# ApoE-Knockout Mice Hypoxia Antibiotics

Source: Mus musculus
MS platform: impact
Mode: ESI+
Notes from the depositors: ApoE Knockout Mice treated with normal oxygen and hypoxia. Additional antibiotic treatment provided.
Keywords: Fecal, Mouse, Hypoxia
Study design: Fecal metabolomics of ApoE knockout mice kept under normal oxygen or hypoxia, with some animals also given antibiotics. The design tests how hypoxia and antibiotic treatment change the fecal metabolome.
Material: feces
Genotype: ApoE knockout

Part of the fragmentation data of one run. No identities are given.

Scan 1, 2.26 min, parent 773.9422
mz <- c(462.2661, 463.2681, 337.2528, 480.2777, 464.2736, 126.0214, 338.2533, 481.2799, 227.1409, 498.2804, 171.1144, 516.2990, 299.1428, 499.2849, 465.2451, 465.2877, 227.1783, 599.2440, 213.1650, 248.0978, 229.1596, 352.1541, 208.0686, 300.1381, 340.1539, 191.0693, 284.2028, 293.1328, 301.1089, 354.1744, 482.2746, 339.2662, 482.6981, 210.0694, 157.0973, 473.2729)
intensity <- c(100, 32, 24, 15, 15, 13, 12, 9, 9, 7, 6, 6, 6, 5, 5, 5, 5, 5, 5, 4, 4, 4, 4, 4, 4, 4, 4, 4, 4, 4, 4, 4, 4, 4, 3, 3)

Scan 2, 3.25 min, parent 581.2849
mz <- c(203.1185, 349.1901, 405.2525, 188.1052, 581.2849, 216.1370, 406.2535, 350.1933, 390.2281, 204.1200, 389.2231, 218.1546, 230.1535, 347.1737, 373.2024, 388.2288, 217.1430, 205.1294, 332.1593, 565.2600, 109.1020, 358.1911, 525.2294, 202.1226, 351.1956, 457.2273, 407.2605, 523.2149, 219.1579, 333.1634, 149.1372, 128.0531, 133.1050, 307.1343, 189.1107, 391.2318)
intensity <- c(100, 96, 71, 52, 39, 23, 21, 20, 18, 16, 14, 14, 12, 11, 8, 8, 7, 7, 7, 7, 6, 6, 6, 6, 6, 5, 5, 5, 5, 5, 5, 5, 5, 5, 5, 5)

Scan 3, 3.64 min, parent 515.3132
mz <- c(459.2469, 104.1067, 313.2731, 146.9817, 478.3253, 460.2537, 86.0978, 184.0726, 198.9660, 216.9792, 415.2177, 240.1004, 176.9926, 95.0860, 164.9911, 449.1968, 314.2731, 479.3263, 334.9588, 335.2580, 359.1822, 478.2788, 486.2806, 364.9718, 478.2616, 515.3197, 257.2463, 203.0438, 185.0798, 316.9530, 124.9988, 360.9753, 228.9786, 235.1621, 162.9499, 322.9611)
intensity <- c(100, 41, 35, 20, 11, 11, 6, 4, 4, 3, 3, 3, 3, 3, 3, 3, 2, 2, 2, 2, 2, 2, 2, 2, 2, 2, 1, 1, 1, 1, 1, 1, 1, 1, 1, 1)

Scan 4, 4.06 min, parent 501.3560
mz <- c(501.3516, 147.1158, 185.0768, 186.0640, 147.0965, 188.0700, 229.1266, 243.1949, 156.0938, 184.0751, 130.0843, 286.2312, 457.3486, 231.1011, 341.3042, 395.2154, 437.6845, 316.1862, 160.0445, 445.2486, 407.2658, 193.1152, 308.2187, 480.3349, 499.3628)
intensity <- c(100, 13, 7, 7, 6, 6, 6, 5, 5, 5, 5, 5, 5, 5, 5, 5, 5, 5, 4, 4, 4, 4, 4, 3, 3)

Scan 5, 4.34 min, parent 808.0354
mz <- c(546.3506, 487.2789, 104.1071, 184.0729, 488.2827, 146.9816, 547.3539, 341.3071, 543.8401, 548.3572, 749.5093, 806.0284, 86.0917, 552.5426, 806.5334, 185.0735, 543.3444, 489.2849, 484.7902, 488.1787, 506.3625, 105.1091, 110.1035, 186.0871, 513.8182, 623.5017, 355.3935, 538.3937, 543.7483, 805.0310, 164.9878, 273.0023, 411.2537, 443.2478, 109.0986, 544.3213)
intensity <- c(100, 84, 53, 32, 27, 25, 19, 7, 7, 6, 5, 5, 5, 4, 4, 4, 4, 3, 3, 3, 3, 3, 3, 3, 3, 3, 3, 3, 3, 3, 3, 3, 3, 3, 3, 3)

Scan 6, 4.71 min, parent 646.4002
mz <- c(469.3632, 470.3680, 199.0210, 471.3698, 184.0744, 646.3963, 491.2892, 162.9972, 627.3884, 469.2798, 187.0721, 166.0939, 186.0464, 163.0742, 165.0740, 165.0983, 169.0144, 159.1087, 264.2503, 340.0986, 144.0595, 159.0610, 198.9836, 199.0680, 206.9240, 292.0995, 348.6906, 360.9789, 629.2498, 392.2242, 471.1637, 591.7709, 200.0217, 218.1447, 468.3639, 644.0034)
intensity <- c(100, 31, 16, 10, 9, 6, 5, 4, 4, 4, 4, 3, 3, 3, 3, 3, 3, 3, 3, 3, 3, 3, 3, 3, 3, 3, 3, 3, 3, 3, 3, 3, 3, 3, 3, 2)

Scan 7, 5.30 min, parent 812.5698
mz <- c(184.0733, 552.5346, 553.5389, 146.9806, 326.3079, 185.0744, 810.5912, 626.5121, 124.9966, 752.5288, 751.5234, 628.5365, 554.5447, 264.2675, 808.5764, 604.5229, 468.2455, 627.5317, 109.1008, 605.5522, 164.9942, 353.2725, 534.5272, 603.5322, 552.3992, 627.5955, 148.9865, 809.5885, 86.0934, 135.1180, 626.5746, 104.1066, 553.3988, 749.5129, 809.6566, 508.3479)
intensity <- c(100, 30, 16, 6, 6, 5, 4, 3, 3, 2, 2, 2, 2, 2, 2, 2, 2, 2, 2, 2, 1, 1, 1, 1, 1, 1, 1, 1, 1, 1, 1, 1, 1, 1, 1, 1)

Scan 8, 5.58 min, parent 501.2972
mz <- c(501.2950, 499.2729, 215.0722, 123.0312, 499.3312, 157.1031, 300.2905, 445.2621, 178.0934, 355.0859, 479.2207, 148.0473, 247.1111, 269.1632, 379.2790, 380.2647, 483.2883, 177.0050, 208.0425)
intensity <- c(100, 2, 2, 1, 1, 1, 1, 1, 1, 1, 1, 1, 1, 1, 1, 1, 1, 1, 1)

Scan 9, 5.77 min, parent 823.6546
mz <- c(423.3224, 441.3327, 184.0733, 424.3207, 442.3390, 464.3510, 425.3320, 443.3480, 186.0737, 168.0647, 185.0810, 766.5861, 146.9815, 423.2534, 617.5471, 642.5735, 86.0868, 423.3792, 762.5786, 123.1193, 423.2085, 637.5197, 820.5944, 396.2734, 641.6054, 765.5845, 138.0569, 443.4529, 227.1495, 742.3382, 764.5278, 764.5848, 244.1027, 257.2076, 565.9677, 638.5103)
intensity <- c(100, 81, 41, 26, 21, 12, 11, 11, 10, 10, 9, 9, 8, 8, 7, 7, 7, 7, 7, 7, 6, 6, 6, 6, 6, 6, 6, 6, 6, 6, 6, 6, 5, 5, 5, 5)

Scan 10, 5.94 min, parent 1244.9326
mz <- c(782.5653, 783.5698, 723.4920, 599.5005, 780.5513, 724.4897, 146.9840, 784.5767, 721.4777, 781.5443, 86.0982, 785.5848, 366.1374, 468.2421, 600.5036, 578.5120, 725.4803, 577.5154, 782.4639, 164.9923, 724.4106, 722.4682, 184.0752, 577.4616, 104.1130, 187.0828, 780.4084, 465.2521, 597.4891, 200.9551, 760.5759, 204.0885, 845.6711, 752.4478, 147.9576, 598.4790)
intensity <- c(100, 42, 31, 21, 21, 17, 17, 14, 11, 9, 8, 7, 7, 6, 6, 5, 5, 5, 5, 4, 4, 4, 4, 4, 4, 4, 3, 3, 3, 3, 3, 3, 3, 3, 3, 3)

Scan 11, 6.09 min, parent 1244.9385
mz <- c(782.5659, 783.5659, 723.4955, 146.9818, 784.5651, 724.4878, 599.4963, 780.5492, 164.9918, 578.5187, 86.0970, 781.5599, 577.5285, 724.4500, 366.1347, 721.5004, 467.2499, 198.0916, 782.3882, 262.2526, 600.5045, 725.5018, 784.9379, 783.3327, 186.0759, 764.0179, 1051.6981, 187.1413, 146.9541, 204.0855, 441.1705, 479.3167, 782.2942, 599.3037, 785.5774, 367.1460)
intensity <- c(100, 41, 24, 16, 16, 15, 14, 10, 9, 8, 7, 6, 6, 5, 5, 4, 4, 4, 4, 4, 4, 4, 4, 3, 3, 3, 3, 3, 3, 3, 3, 3, 3, 3, 3, 3)

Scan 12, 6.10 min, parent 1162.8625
mz <- c(184.0728, 782.5633, 783.5688, 723.4918, 724.4963, 185.0801, 599.4995, 146.9777, 784.5682, 760.5826, 809.5879, 780.5501, 808.5789, 600.4999, 198.0891, 578.5162, 87.0947, 756.5248, 781.5635, 697.4677, 147.9916, 722.5410, 713.5045, 808.6223, 424.2251, 755.5045, 164.9948, 598.5825, 800.6185, 812.5421, 600.4674, 86.0961, 785.5909, 784.5040, 184.0189, 761.5939)
intensity <- c(100, 73, 54, 28, 23, 22, 20, 19, 17, 15, 15, 13, 12, 12, 11, 11, 10, 9, 9, 9, 9, 9, 9, 9, 8, 8, 8, 8, 8, 8, 8, 7, 7, 7, 6, 6)

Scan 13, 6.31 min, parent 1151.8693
mz <- c(184.0726, 782.5640, 783.5683, 760.5855, 185.0772, 599.5054, 146.9823, 723.4896, 784.5773, 756.5659, 761.5878, 761.5219, 526.3215, 577.5192, 125.0044, 774.5909, 86.0944, 757.5724, 762.5541, 597.4879, 791.6922, 808.5907, 758.5531, 87.1003, 782.6691, 775.5646, 164.9936, 697.4858, 724.4976, 763.6059, 762.5997, 724.4498, 603.5261, 795.5674, 600.5028, 782.4710)
intensity <- c(100, 34, 24, 20, 18, 18, 16, 15, 12, 10, 9, 8, 6, 6, 6, 6, 5, 5, 5, 5, 4, 4, 4, 4, 4, 4, 4, 4, 4, 4, 3, 3, 3, 3, 3, 3)

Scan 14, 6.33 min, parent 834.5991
mz <- c(184.0745, 146.9824, 834.6082, 649.5164, 775.5188, 773.5032, 650.5187, 651.5342, 832.5897, 653.5511, 86.0949, 652.5380, 776.5925, 119.0828, 652.6038, 774.5142, 629.5507, 185.0773, 651.4576, 627.5354, 115.0773, 776.5176, 147.9832, 489.2443, 653.5931, 778.6018, 777.5428, 283.0333, 630.5574, 127.0726, 469.2556, 689.5440, 163.0795, 631.5603, 632.5828, 181.1198)
intensity <- c(100, 86, 50, 47, 42, 37, 35, 34, 33, 23, 20, 19, 16, 15, 15, 14, 14, 12, 12, 12, 11, 11, 10, 10, 10, 10, 8, 8, 8, 8, 8, 8, 8, 8, 8, 7)

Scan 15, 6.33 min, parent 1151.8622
mz <- c(184.0733, 760.5908, 782.5656, 783.5707, 146.9827, 723.4883, 761.5724, 599.4922, 770.5803, 185.0761, 762.5891, 736.5715, 756.5176, 756.5601, 184.0177, 600.4958, 198.1029, 577.5346, 762.3347, 478.3320, 723.4220, 522.3572, 724.4853, 734.5786, 164.9945, 758.5714, 552.4882, 146.9603, 757.5323, 760.4981, 551.4997, 781.4902, 578.5092, 697.4792, 721.4561, 763.5714)
intensity <- c(100, 29, 28, 20, 16, 9, 9, 7, 5, 5, 5, 4, 4, 4, 4, 4, 3, 3, 3, 3, 3, 3, 3, 3, 3, 3, 3, 2, 2, 2, 2, 2, 2, 2, 2, 2)

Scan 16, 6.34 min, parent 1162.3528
mz <- c(184.0724, 782.5679, 783.5681, 146.9799, 723.5036, 724.4910, 761.5908, 760.5798, 784.5631, 577.5200, 787.6085, 198.0844, 725.4969, 599.4998, 600.5029, 774.6042, 125.0046, 164.9995, 723.7166, 722.4702, 786.6127, 86.0866, 787.5225, 808.5803, 627.5065, 782.4493, 739.5307, 753.4207, 184.0367, 723.3669, 780.5473, 806.5704, 486.3046, 585.2313, 781.5461, 783.4684)
intensity <- c(100, 95, 73, 53, 49, 24, 22, 20, 18, 14, 12, 12, 11, 11, 9, 9, 9, 9, 9, 8, 8, 8, 8, 8, 8, 8, 7, 7, 7, 7, 7, 7, 7, 7, 7, 7)

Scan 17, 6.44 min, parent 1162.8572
mz <- c(184.0737, 782.5626, 783.5685, 146.9825, 599.4986, 723.4951, 808.5824, 724.5003, 760.5882, 600.5075, 185.0758, 784.5715, 164.9927, 147.9890, 810.5903, 601.5129, 577.5186, 198.0890, 780.5594, 578.5298, 625.5065, 603.5385, 756.5526, 787.5870, 788.6238, 809.5797, 761.5889, 135.1176, 789.6588, 797.5799, 725.5066, 785.5754, 265.2532, 809.6470, 789.6053, 781.5491)
intensity <- c(100, 95, 52, 38, 24, 22, 16, 16, 12, 11, 11, 10, 10, 9, 9, 8, 8, 8, 7, 7, 7, 7, 6, 6, 6, 6, 6, 6, 6, 5, 5, 5, 5, 5, 5, 5)

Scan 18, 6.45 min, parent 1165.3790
mz <- c(184.0741, 782.5654, 783.5661, 723.4939, 146.9816, 784.5674, 761.5869, 808.5804, 599.4976, 724.4864, 185.0759, 760.5977, 577.5135, 810.5911, 775.6075, 722.4444, 600.5054, 749.5028, 578.5258, 809.5801, 751.5322, 811.5917, 788.6060, 725.4931, 780.5492, 756.5568, 786.5787, 811.6075, 724.4032, 787.5727, 198.0857, 467.2447, 597.4796, 763.5904, 77.9993, 760.5046)
intensity <- c(100, 67, 33, 28, 27, 17, 15, 14, 13, 13, 11, 11, 8, 8, 6, 6, 6, 6, 5, 5, 5, 5, 5, 5, 5, 4, 4, 4, 4, 4, 4, 4, 4, 4, 4, 4)

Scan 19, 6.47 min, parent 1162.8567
mz <- c(184.0737, 782.5635, 783.5681, 723.4937, 724.4953, 146.9810, 599.4973, 784.5752, 760.5845, 600.4992, 761.5900, 198.0896, 86.0950, 577.5243, 125.0023, 578.5129, 185.0721, 723.4234, 808.5806, 467.2495, 780.5559, 526.3407, 164.9914, 782.4423, 786.5909, 806.5549, 787.5839, 809.5918, 147.9856, 625.5209, 725.4950, 762.5944, 148.9839, 468.2592, 604.5221, 749.5041)
intensity <- c(100, 89, 41, 34, 26, 23, 21, 16, 14, 12, 11, 11, 8, 7, 7, 7, 6, 6, 6, 6, 6, 5, 5, 5, 5, 5, 5, 5, 5, 5, 5, 5, 4, 4, 4, 4)

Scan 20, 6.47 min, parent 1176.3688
mz <- c(184.0733, 782.5649, 146.9820, 783.5705, 723.4944, 784.5777, 810.6007, 185.0797, 724.4916, 808.5845, 760.5836, 599.5013, 782.4723, 600.4974, 811.5993, 832.5722, 601.5034, 627.5287, 806.5648, 198.0879, 773.5141, 93.0759, 603.5691, 623.4922, 751.5110, 603.5081, 786.6102, 787.6679, 761.5972, 785.5727, 812.6290, 96.0912, 628.5331, 808.5262, 625.4982, 807.5597)
intensity <- c(100, 74, 39, 30, 23, 19, 19, 18, 17, 17, 17, 15, 14, 14, 13, 11, 10, 10, 10, 9, 9, 9, 9, 8, 8, 8, 8, 8, 7, 7, 7, 7, 7, 7, 7, 7)

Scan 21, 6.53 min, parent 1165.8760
mz <- c(184.0735, 782.5640, 783.5693, 146.9823, 723.4942, 724.4933, 599.5009, 600.5157, 760.5868, 577.5176, 787.6006, 808.5793, 784.5798, 86.0996, 786.5985, 198.0891, 761.5903, 810.6035, 725.5003, 809.6472, 185.0801, 164.9921, 578.5197, 811.6129, 147.9795, 749.5030, 782.4443, 780.5712, 774.5965, 781.5659, 785.5766, 186.0765, 601.5097, 762.6067, 726.4644, 784.4362)
intensity <- c(100, 56, 42, 22, 19, 12, 11, 11, 10, 9, 9, 9, 8, 8, 7, 7, 7, 6, 6, 6, 6, 6, 6, 6, 5, 5, 5, 4, 4, 4, 4, 4, 4, 4, 4, 4)

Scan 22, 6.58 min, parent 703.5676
mz <- c(184.0729, 339.2872, 135.1163, 185.0779, 340.2881, 188.1055, 97.0992, 93.0721, 267.2910, 398.2617, 86.0977, 265.2536, 628.6805, 332.0637, 202.1622, 363.1995, 86.0663, 139.1098, 255.1644, 292.3073, 461.2873, 700.4728, 124.9993, 133.0867, 141.1631, 221.1510, 237.9627, 309.2245, 526.4880, 282.2698, 311.2528, 313.2752, 561.5242, 364.2491, 701.6732, 700.5636)
intensity <- c(100, 24, 11, 9, 8, 7, 6, 6, 6, 6, 6, 5, 5, 5, 5, 5, 5, 5, 5, 5, 5, 5, 5, 5, 5, 5, 5, 5, 4, 4, 4, 4, 4, 3, 3, 3)

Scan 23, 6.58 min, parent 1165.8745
mz <- c(184.0731, 782.5646, 783.5689, 723.4923, 146.9808, 784.5759, 599.4985, 185.0782, 760.5821, 808.5764, 577.5189, 810.5934, 761.5911, 724.4942, 578.5264, 600.5016, 785.5717, 788.6073, 198.0874, 809.5800, 750.5720, 86.1007, 786.5966, 760.5078, 782.3916, 265.2569, 787.6071, 782.8060, 797.5913, 806.5640, 725.4893, 148.9860, 784.4752, 107.0863, 775.5168, 135.1155)
intensity <- c(100, 56, 37, 26, 23, 16, 15, 14, 13, 10, 9, 9, 9, 8, 7, 6, 6, 6, 5, 5, 5, 5, 4, 4, 4, 4, 4, 4, 4, 4, 3, 3, 3, 3, 3, 3)

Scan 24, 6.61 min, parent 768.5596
mz <- c(184.0734, 146.9830, 599.4977, 186.0782, 723.4925, 185.0777, 760.5751, 577.5140, 194.0603, 766.5886, 710.4847, 184.0022, 563.5443, 164.9923, 184.1311, 265.2506, 579.5118, 600.5038, 585.5037, 587.5037, 629.5481, 81.0700, 565.5150, 578.5181, 497.3451, 707.5056, 724.4948, 577.4672, 245.1617, 723.3898, 96.0815, 105.1192, 588.4941, 496.3488, 574.4913, 125.1293)
intensity <- c(100, 20, 10, 8, 8, 6, 6, 6, 5, 4, 4, 4, 4, 4, 3, 3, 3, 3, 3, 3, 3, 3, 3, 3, 3, 3, 3, 3, 2, 2, 2, 2, 2, 2, 2, 2)

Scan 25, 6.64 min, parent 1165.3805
mz <- c(184.0739, 782.5617, 146.9812, 783.5681, 723.4948, 760.5818, 599.4976, 784.5761, 761.5781, 808.5790, 724.4982, 185.0743, 577.5154, 786.5994, 600.4949, 810.5995, 725.5030, 578.5227, 86.0959, 125.0007, 762.6055, 625.5172, 809.5852, 751.5262, 788.6149, 811.6060, 749.5113, 785.5756, 723.6163, 467.2456, 697.4787, 115.0709, 806.5714, 834.0197, 86.0608, 121.1058)
intensity <- c(100, 74, 40, 40, 29, 20, 17, 13, 13, 13, 12, 11, 11, 8, 8, 7, 7, 7, 6, 6, 6, 6, 6, 5, 5, 5, 5, 5, 5, 4, 4, 4, 4, 4, 4, 4)

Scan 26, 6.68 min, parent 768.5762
mz <- c(184.0729, 146.9812, 185.0751, 599.5118, 760.5823, 709.4703, 723.4913, 709.5042, 761.5832, 186.0761, 125.0030, 587.4982, 627.5320, 86.0929, 707.4949, 117.0876, 577.5145, 710.5003, 104.1061, 111.0878, 146.9483, 754.5190, 766.4962, 563.5189, 164.9931, 713.5375, 586.4913, 109.1022, 95.0827, 187.0881, 98.9847, 121.0969, 135.0831, 239.2353, 508.2980, 600.4928)
intensity <- c(100, 24, 10, 9, 7, 6, 6, 5, 5, 5, 5, 5, 4, 4, 4, 4, 4, 4, 3, 3, 3, 3, 3, 3, 3, 3, 3, 3, 3, 3, 3, 3, 3, 3, 3, 3)

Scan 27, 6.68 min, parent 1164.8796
mz <- c(184.0733, 782.5646, 146.9815, 783.5679, 723.4932, 760.5843, 599.4989, 600.5044, 784.5714, 577.5157, 164.9903, 808.5828, 86.0981, 724.4996, 809.5959, 578.5142, 810.5856, 786.5942, 185.0786, 725.5054, 783.4655, 761.5895, 774.5838, 787.6006, 788.6089, 751.5233, 785.5941, 782.4000, 44.9801, 183.1029, 146.9130, 846.7075, 782.3250, 786.4890, 104.0865, 406.9642)
intensity <- c(100, 89, 42, 33, 26, 19, 16, 16, 14, 12, 12, 11, 10, 9, 8, 7, 7, 7, 6, 6, 6, 6, 5, 5, 5, 5, 5, 4, 4, 4, 4, 4, 4, 4, 4, 4)

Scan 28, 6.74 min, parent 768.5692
mz <- c(184.0738, 146.9819, 709.5117, 185.0788, 627.5296, 710.5097, 577.5165, 563.5380, 711.5402, 97.1011, 563.5042, 768.5761, 186.0753, 164.0099, 707.4996, 725.5218, 585.4799, 599.4990, 86.0988, 564.5019, 711.4879, 761.5873, 141.1701, 282.2762, 164.9915, 586.4843, 341.3033, 697.4725, 563.4606, 709.4321, 578.5217, 586.4523, 600.5045, 99.0456, 140.0650, 566.5645)
intensity <- c(100, 40, 16, 11, 8, 7, 7, 7, 7, 7, 7, 6, 6, 6, 6, 6, 5, 5, 5, 5, 5, 4, 4, 4, 4, 4, 4, 4, 4, 4, 3, 3, 3, 3, 3, 3)

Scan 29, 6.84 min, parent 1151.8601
mz <- c(184.0745, 782.5611, 760.5807, 599.5002, 783.5672, 146.9819, 577.5191, 723.4978, 761.5834, 784.5677, 600.4984, 724.4808, 756.5481, 598.4749, 599.4459, 478.3708, 573.4916, 758.5668, 775.6089, 47.9608, 124.9986, 198.0842, 723.6088, 141.9805, 781.6825, 735.6091, 776.6187, 504.3438, 781.5353, 723.5640, 183.1024, 185.0725, 164.9911, 725.5572, 847.6891, 709.4918)
intensity <- c(100, 32, 19, 19, 19, 11, 10, 9, 8, 8, 8, 7, 7, 5, 5, 5, 5, 5, 5, 5, 5, 5, 4, 4, 4, 4, 4, 4, 4, 3, 3, 3, 3, 3, 3, 3)

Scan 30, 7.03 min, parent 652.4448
mz <- c(218.1536, 435.3003, 219.1578, 436.3020, 264.2603, 437.3083, 282.2795, 284.2913, 178.1222, 278.2817, 252.2651, 435.1717, 263.2465, 265.2635, 177.1113, 267.3040, 194.1149, 266.2802, 218.0682, 460.2697, 297.2767, 133.0839, 221.1674, 162.0846, 250.2556, 509.4569, 122.0586, 268.2726, 632.6263, 462.3595, 190.1194, 435.3863, 438.3064, 184.0773)
intensity <- c(100, 80, 29, 28, 10, 7, 7, 6, 5, 5, 5, 4, 4, 4, 4, 4, 4, 4, 3, 3, 3, 3, 3, 3, 3, 3, 3, 3, 2, 2, 2, 2, 2, 2)

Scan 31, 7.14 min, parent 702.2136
mz <- c(355.0692, 299.0607, 184.0728, 359.0266, 285.0100, 223.0626, 356.0706, 300.0614, 281.0528, 371.1004, 303.0182, 360.0288, 373.0834, 286.0104, 429.0884, 430.0905, 361.0241, 341.0184, 225.0450, 224.0648, 445.1093, 357.0673, 374.0786, 149.0442, 167.0544, 185.0781, 297.0840, 301.0544, 239.0935, 226.0401, 266.9988, 342.0241, 227.0314, 268.9831, 375.0883, 304.0170)
intensity <- c(100, 87, 84, 69, 49, 44, 38, 33, 33, 33, 32, 27, 25, 24, 22, 20, 19, 19, 18, 18, 17, 16, 13, 13, 13, 12, 12, 11, 10, 9, 9, 9, 8, 8, 8, 8)

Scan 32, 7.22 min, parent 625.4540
mz <- c(622.0288, 623.0273, 540.0038, 393.9668, 329.9588, 415.9732, 245.9369, 477.9960, 125.9884, 447.2946, 331.9547, 457.9911, 413.9743, 266.2862, 476.9890, 541.0123, 475.9870, 621.4154, 290.9375, 312.3244, 559.0159, 133.0879, 284.3020, 394.9740, 268.2991, 332.3060, 314.2883, 331.2126, 351.2325, 542.0040, 239.9514, 315.1780, 414.9741, 455.9863, 592.5786, 373.9649)
intensity <- c(100, 54, 14, 10, 9, 9, 8, 7, 7, 7, 7, 7, 7, 6, 6, 6, 6, 6, 6, 6, 6, 5, 5, 5, 5, 5, 5, 5, 5, 5, 5, 5, 5, 5, 5, 4)

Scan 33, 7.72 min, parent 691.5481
mz <- c(691.5458, 353.2655, 354.2747, 264.2644, 259.1948, 187.1619, 115.0325, 630.6180, 235.1208, 676.6160, 301.2959, 689.9207, 164.0116, 287.0980, 268.2625, 314.2800, 628.5958, 600.5061)
intensity <- c(100, 15, 10, 6, 5, 5, 5, 5, 4, 4, 4, 4, 4, 4, 3, 3, 3, 3)

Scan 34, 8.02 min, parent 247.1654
mz <- c(124.0865, 148.0874, 107.0603, 165.1111, 189.1103, 83.0594, 125.0900, 94.0408, 145.0793, 151.9642, 123.0793, 149.0707, 133.0884, 166.1117, 149.0397, 148.0252, 190.0999, 123.9623)
intensity <- c(100, 35, 23, 21, 20, 8, 8, 7, 7, 6, 6, 6, 6, 6, 5, 5, 5, 4)
